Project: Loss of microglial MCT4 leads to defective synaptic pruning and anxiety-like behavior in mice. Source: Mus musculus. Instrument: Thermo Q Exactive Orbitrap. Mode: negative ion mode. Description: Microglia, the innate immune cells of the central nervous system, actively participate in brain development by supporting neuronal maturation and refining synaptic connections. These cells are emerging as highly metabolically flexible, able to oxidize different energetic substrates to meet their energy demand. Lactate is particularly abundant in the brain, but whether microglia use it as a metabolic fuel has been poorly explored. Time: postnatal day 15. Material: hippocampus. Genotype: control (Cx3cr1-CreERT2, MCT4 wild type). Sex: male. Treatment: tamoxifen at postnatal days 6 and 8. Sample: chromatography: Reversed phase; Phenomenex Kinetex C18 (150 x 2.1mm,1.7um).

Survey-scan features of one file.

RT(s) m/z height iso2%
24 256.910 4.4e3 -
24 248.883 4.3e3 -
24 209.900 3.8e3 -
24 102.932 3.5e3 -
24 325.912 3.5e3 -
24 302.963 2.8e3 -
24 224.952 2.8e3 -
25 236.991 5.7e3 -
25 200.910 3.4e3 -
25 270.926 2.9e3 -
25 180.965 4.7e3 -
25 303.961 3.9e3 -
25 97.028 3.5e3 -
25 85.998 3.4e3 -
25 138.909 3.2e3 -
26 187.009 2.5e4 -
26 100.022 3.2e3 -
27 85.003 5.5e4 -
27 161.912 3.7e3 -
27 108.055 3.5e3 -
27 256.995 3.2e3 -
27 233.867 3.1e3 -
27 228.964 9.6e3 -
27 144.998 7.7e3 -
27 284.990 7.2e3 -
27 159.014 7.2e3 -
27 152.970 5.8e3 -
27 200.968 3.8e3 -
27 116.933 3.7e3 -
27 214.896 3.7e3 -
28 242.979 5.6e3 -
28 196.935 4.7e3 -
28 106.917 3.6e3 -
28 188.010 3.2e3 -
28 150.937 1.6e4 -
28 208.960 7.2e3 -
28 80.000 5.4e3 -
28 178.932 5.2e3 -
28 222.961 3.5e3 -
29 100.998 5.5e4 -
